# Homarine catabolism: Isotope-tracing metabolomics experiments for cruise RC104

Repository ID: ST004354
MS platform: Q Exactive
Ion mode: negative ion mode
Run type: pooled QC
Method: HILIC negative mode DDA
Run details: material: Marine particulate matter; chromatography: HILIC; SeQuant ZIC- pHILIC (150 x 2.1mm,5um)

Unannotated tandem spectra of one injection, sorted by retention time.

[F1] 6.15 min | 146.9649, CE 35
61.9872 100%

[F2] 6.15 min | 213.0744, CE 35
63.9613 9%
64.9691 20%
65.9685 2%
66.9647 1%
92.0494 3%
93.0528 4%
136.0429 3%
137.0464 2%
141.0006 3%
142.0043 4%
146.0967 1%
147.1000 7%
148.1123 1%
149.1156 12%
156.0116 2%
157.0154 2%
213.0781 100%

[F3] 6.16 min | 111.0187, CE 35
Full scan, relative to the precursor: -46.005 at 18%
51.9778 2%
58.0285 3%
65.9541 2%
68.0130 3%
74.9477 2%
74.9722 2%
81.0331 2%
111.0189 100%

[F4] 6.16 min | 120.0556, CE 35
61.9871 4%
65.0133 3%
79.0290 4%
103.9190 5%
120.0557 100%

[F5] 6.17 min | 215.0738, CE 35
65.9570 11%
66.9649 21%
92.0494 3%
93.0527 3%
122.8930 2%
126.9039 2%
138.0384 2%
139.0422 1%
142.9964 4%
143.9999 5%
144.0082 5%
147.1000 8%
149.1156 14%
158.0075 1%
159.0111 3%
171.0193 1%
186.8970 3%
215.0738 100%

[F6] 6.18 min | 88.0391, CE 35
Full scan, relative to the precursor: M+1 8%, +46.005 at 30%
63.2909 20%
70.2539 20%
71.3493 18%
74.8666 21%
78.2408 19%
85.5284 19%
85.5427 19%
88.0391 100%

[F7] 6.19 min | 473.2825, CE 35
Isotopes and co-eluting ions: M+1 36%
75.0330 1%
96.1047 1%
115.0275 1%
205.1593 7%
217.0165 1%
317.0392 1%
435.4678 1%
457.2523 3%
473.2832 100%

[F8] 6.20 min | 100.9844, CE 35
56.9946 100%
58.0286 78%
61.9871 48%
91.0787 32%

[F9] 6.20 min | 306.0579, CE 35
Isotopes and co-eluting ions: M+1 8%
61.9872 100%

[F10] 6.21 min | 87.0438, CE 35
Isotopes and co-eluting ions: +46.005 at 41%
53.0748 3%
66.0219 4%
74.9568 4%
87.0440 100%

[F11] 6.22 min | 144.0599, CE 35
50.9477 7%
65.0134 7%
77.0355 7%
99.0667 17%
99.9247 100%
118.0402 16%

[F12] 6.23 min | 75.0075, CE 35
53.3896 4%
59.9661 24%
60.3826 4%
62.3167 4%
66.4476 4%
67.0873 4%
67.1217 4%
67.5854 4%
75.0076 100%

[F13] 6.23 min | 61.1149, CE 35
60.9919 100%

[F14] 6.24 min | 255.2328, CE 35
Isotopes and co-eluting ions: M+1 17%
255.2331 100%

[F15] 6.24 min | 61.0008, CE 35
60.9919 100%

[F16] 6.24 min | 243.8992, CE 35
61.9872 100%
151.9127 2%
197.9060 26%
220.1239 2%
243.8994 29%

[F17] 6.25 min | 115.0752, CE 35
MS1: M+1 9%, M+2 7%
59.0127 23%
71.0127 10%
71.0490 15%
73.0395 10%
93.9892 6%
97.9301 10%
115.0754 100%

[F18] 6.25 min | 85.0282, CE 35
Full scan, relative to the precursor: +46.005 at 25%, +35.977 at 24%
51.0219 7%
61.9519 7%
65.9579 7%
68.9551 7%
76.9203 7%
85.0283 100%

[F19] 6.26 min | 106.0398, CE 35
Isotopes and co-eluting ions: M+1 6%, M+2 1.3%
59.9953 4%
64.0181 10%
65.0133 15%
79.0289 1%
100.0860 1%
103.9190 1%
106.0400 100%

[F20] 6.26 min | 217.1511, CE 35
61.9872 30%
71.9222 32%
90.0125 23%
118.0430 28%
124.8905 30%
126.9040 53%
129.1024 41%
145.0116 49%
173.0926 46%
187.1082 100%
188.8934 32%
189.0175 30%
207.0526 24%

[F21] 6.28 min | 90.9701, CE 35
50.0024 70%
59.0127 76%
59.9661 15%
64.0181 15%
65.0133 6%
65.0381 4%
71.0126 6%
72.9919 8%
74.9896 97%
75.9611 14%
89.0230 6%
90.9702 100%

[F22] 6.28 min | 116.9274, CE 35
57.0334 1%
71.0492 1%
72.0978 1%
73.0285 2%
90.0086 2%
95.9034 1%
99.9247 18%
100.9250 1%
116.9275 100%

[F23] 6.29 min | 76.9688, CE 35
59.9661 4%
59.9841 4%
76.9689 100%

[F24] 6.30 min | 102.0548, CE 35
61.9872 95%
73.0283 70%
102.0550 100%

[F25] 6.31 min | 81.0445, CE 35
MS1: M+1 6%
64.0180 6%
65.0133 17%
81.0446 100%

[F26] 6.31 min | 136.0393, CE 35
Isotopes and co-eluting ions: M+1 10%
61.9872 87%
63.9613 63%
64.9061 43%
65.9974 80%
67.0290 56%
74.9017 70%
118.0398 60%
136.0396 100%

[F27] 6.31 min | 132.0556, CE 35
50.0024 4%
64.0180 5%
65.0133 14%
67.0290 65%
70.9363 5%
77.0134 15%
81.0447 23%
88.1024 5%
90.0166 6%
91.0290 96%
93.0001 12%
93.9165 5%
105.0447 34%
118.9500 4%
132.0558 100%

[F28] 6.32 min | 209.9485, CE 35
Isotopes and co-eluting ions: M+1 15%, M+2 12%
61.9872 100%
63.9613 4%
64.9691 4%
92.0494 2%
103.9191 2%
141.0007 22%
156.0117 16%
209.9487 51%

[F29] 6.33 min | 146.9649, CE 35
61.9872 100%

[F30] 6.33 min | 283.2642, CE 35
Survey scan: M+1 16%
61.9871 1%
283.2643 100%

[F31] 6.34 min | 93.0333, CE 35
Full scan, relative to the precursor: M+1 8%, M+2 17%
65.0133 2%
65.0386 2%
65.9973 2%
66.0167 1%
73.0104 5%
74.9896 2%
93.0334 100%

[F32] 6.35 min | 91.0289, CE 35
50.0024 25%
50.0294 1%
59.0126 16%
59.9662 6%
64.0181 5%
65.0133 3%
71.8885 1%
74.9896 31%
75.9610 6%
76.9685 2%
83.8984 1%
91.0290 100%

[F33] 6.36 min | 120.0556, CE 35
50.9502 2%
55.0756 2%
61.9872 6%
62.0614 2%
65.0133 5%
71.0185 2%
79.0289 4%
103.9191 5%
120.0557 100%

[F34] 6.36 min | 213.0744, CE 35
63.9613 9%
64.9691 22%
65.9685 1%
66.9649 1%
92.0494 3%
93.0528 3%
136.0428 2%
137.0465 2%
141.0007 4%
142.0043 4%
146.0969 1%
147.1001 7%
148.1124 2%
149.1157 12%
156.0117 1%
157.0155 2%
213.0782 100%

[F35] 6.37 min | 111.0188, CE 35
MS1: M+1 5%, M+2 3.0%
58.0287 3%
68.0130 2%
68.9254 1%
83.0492 2%
100.8600 2%
111.0190 100%

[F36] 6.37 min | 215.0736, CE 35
65.9571 11%
66.9649 20%
92.0494 2%
93.0529 3%
122.8933 1%
138.0387 3%
139.0421 1%
142.9965 4%
143.9999 5%
144.0082 5%
147.1001 8%
149.1157 13%
158.0076 1%
159.0110 2%
171.0195 1%
172.0037 1%
186.8969 2%
215.0738 100%

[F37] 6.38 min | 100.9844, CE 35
56.9946 100%
58.0286 52%
60.9919 29%
61.9872 29%
74.9924 25%

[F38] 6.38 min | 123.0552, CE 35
56.9946 18%
58.0287 20%
64.0182 16%
67.9334 7%
81.0446 100%
82.0286 30%
95.0605 9%
96.9322 8%
101.9839 8%
119.8710 8%
123.0554 72%

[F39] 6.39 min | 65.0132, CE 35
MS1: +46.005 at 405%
63.9611 1%
64.0055 2%
64.9691 1%
64.9883 1%
65.0133 100%

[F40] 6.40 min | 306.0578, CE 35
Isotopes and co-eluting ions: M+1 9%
61.9872 100%
166.0536 2%
220.9359 3%

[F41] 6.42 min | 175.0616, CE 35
61.9872 63%
92.0242 44%
94.0288 75%
106.0400 63%
133.0401 39%
133.0511 43%
134.0352 74%
138.8912 30%
148.0512 36%
156.9435 65%
160.0663 35%
175.0615 100%

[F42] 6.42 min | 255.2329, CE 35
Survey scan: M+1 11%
255.2330 100%

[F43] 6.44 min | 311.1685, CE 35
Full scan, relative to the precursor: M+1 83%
61.9871 3%
76.9825 1%
150.8489 1%
166.0532 2%
183.0117 15%
184.0199 2%
188.9389 3%
197.2427 1%
204.9121 2%
253.3096 1%
311.1689 100%

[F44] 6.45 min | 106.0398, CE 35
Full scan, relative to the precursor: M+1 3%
59.9954 8%
64.0181 10%
65.0134 16%
79.0292 1%
106.0400 100%

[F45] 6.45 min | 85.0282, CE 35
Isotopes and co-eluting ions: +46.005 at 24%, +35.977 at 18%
68.8820 7%
85.0284 100%

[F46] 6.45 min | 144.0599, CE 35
65.0134 6%
99.9247 100%
100.9247 7%
118.0401 19%
144.0559 56%

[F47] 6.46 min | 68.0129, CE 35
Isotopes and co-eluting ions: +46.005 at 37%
50.0024 33%
60.6484 2%
65.7050 2%
65.9973 2%
68.0130 100%

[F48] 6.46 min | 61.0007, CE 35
60.9919 100%

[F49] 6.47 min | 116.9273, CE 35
73.0284 2%
90.0085 2%
99.9246 18%
116.9275 100%

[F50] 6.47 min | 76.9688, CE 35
59.9661 3%
59.9841 4%
76.9688 100%

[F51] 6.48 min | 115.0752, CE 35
59.0127 29%
71.0126 9%
71.0490 14%
73.0396 14%
91.9163 5%
97.9301 9%
115.0754 100%

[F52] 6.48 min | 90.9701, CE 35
50.0024 54%
53.0155 4%
59.0127 22%
59.9662 9%
64.0181 15%
65.0133 5%
65.9436 4%
74.9896 57%
75.9611 10%
90.9702 100%

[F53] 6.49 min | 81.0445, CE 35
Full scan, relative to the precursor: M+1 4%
64.0181 4%
65.0133 18%
77.8855 1%
81.0446 100%

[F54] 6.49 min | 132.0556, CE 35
50.0024 5%
64.0181 8%
65.0133 14%
65.9787 4%
67.0290 68%
74.8920 5%
75.8923 5%
77.0132 7%
81.0447 16%
82.0921 4%
86.0684 4%
91.0290 100%
93.0001 12%
105.0446 20%
118.9227 4%
132.0558 92%

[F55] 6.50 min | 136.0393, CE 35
61.9872 68%
63.9612 56%
65.0133 62%
67.0289 59%
73.0078 49%
95.0697 52%
96.0316 100%
109.0395 54%

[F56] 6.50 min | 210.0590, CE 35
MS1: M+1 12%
61.9872 89%
63.9613 14%
64.9691 15%
92.0494 13%
103.9191 6%
141.0007 79%
146.0972 2%
149.9121 2%
156.0117 66%
156.0560 2%
183.0671 5%
210.0591 100%

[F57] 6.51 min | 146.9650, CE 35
61.9872 100%

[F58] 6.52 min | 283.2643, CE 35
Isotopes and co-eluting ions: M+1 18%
61.9872 1%
283.2644 100%

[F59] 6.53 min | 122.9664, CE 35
56.9946 32%
58.0287 8%
59.9841 9%
64.0181 20%
81.0446 100%
82.0287 29%
82.0399 9%
89.9529 7%
95.0127 13%
96.0444 13%

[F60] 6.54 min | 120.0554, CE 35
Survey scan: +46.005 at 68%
61.0284 2%
61.9872 8%
64.9721 2%
65.0133 2%
65.9974 2%
72.9089 2%
74.9727 2%
74.9950 2%
79.0290 5%
79.9811 2%
93.0448 3%
100.9367 2%
103.9190 7%
109.1112 2%
115.0307 2%
120.0557 100%

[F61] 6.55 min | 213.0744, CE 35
63.9613 10%
64.9691 21%
65.9684 1%
66.9648 1%
92.0494 3%
93.0527 3%
136.0429 3%
137.0464 2%
141.0006 4%
142.0042 5%
146.0967 1%
147.0999 8%
148.1123 2%
149.1156 12%
156.0115 2%
157.0152 2%
213.0781 100%

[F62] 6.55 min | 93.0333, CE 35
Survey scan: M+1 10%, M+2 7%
65.0133 3%
65.0385 2%
65.9973 1%
69.0967 1%
73.0103 3%
74.9896 1%
93.0334 100%

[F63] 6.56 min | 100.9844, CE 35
56.9946 100%
57.0333 34%
60.9920 54%
61.9872 68%
66.0309 36%
74.9926 65%
90.8909 28%

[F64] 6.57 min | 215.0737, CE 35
65.9570 11%
66.9649 21%
92.0495 3%
93.0528 4%
94.0368 1%
138.0387 2%
139.0420 2%
142.9964 4%
143.9999 6%
144.0081 5%
147.1000 9%
148.9614 1%
149.1156 14%
158.0074 2%
159.0109 3%
171.0193 1%
171.1018 1%
215.0737 100%

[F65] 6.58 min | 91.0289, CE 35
50.0024 23%
50.0723 1%
59.0127 7%
59.9661 4%
62.8900 2%
64.0181 6%
65.0506 2%
72.9919 2%
74.9896 30%
75.9611 6%
91.0290 100%

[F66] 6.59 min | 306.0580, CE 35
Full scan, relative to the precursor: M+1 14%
60.9591 2%
61.9872 100%
94.9797 6%
137.9272 2%
166.0535 11%
220.0305 8%
220.9363 4%

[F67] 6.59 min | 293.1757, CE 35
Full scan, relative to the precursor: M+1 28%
61.9872 26%
71.0128 9%
79.9561 3%
146.9651 14%
192.1154 5%
205.0682 2%
220.1467 44%
221.1545 100%
235.1340 3%
236.1054 84%
293.1781 30%

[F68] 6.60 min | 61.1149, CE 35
60.9919 100%

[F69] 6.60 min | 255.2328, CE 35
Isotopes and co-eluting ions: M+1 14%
255.2332 100%

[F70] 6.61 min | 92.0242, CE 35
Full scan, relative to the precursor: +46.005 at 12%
50.0024 10%
65.0133 100%
65.9283 3%
75.9892 4%
78.0212 5%
78.0463 5%
87.0460 3%
92.0242 81%

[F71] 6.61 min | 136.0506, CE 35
61.9873 39%
63.9614 35%
65.0133 38%
65.9275 27%
65.9349 27%
67.0291 51%
74.9271 27%
81.8725 24%
96.0318 37%
109.0399 31%
118.0402 39%
136.0509 100%

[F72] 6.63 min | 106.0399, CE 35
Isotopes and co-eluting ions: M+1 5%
59.9953 6%
64.0180 11%
65.0133 14%
86.8874 1%
100.0401 1%
100.9678 1%
103.9573 1%
106.0399 100%

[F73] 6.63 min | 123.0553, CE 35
56.9946 25%
58.0286 18%
59.9841 18%
64.0181 9%
65.0133 17%
66.0071 7%
81.0446 100%
82.0286 25%
82.0399 8%
90.9849 7%
95.0602 10%
96.0497 8%
98.1375 8%
123.0553 82%

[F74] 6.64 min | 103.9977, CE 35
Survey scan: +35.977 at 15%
60.0079 100%
87.9240 30%
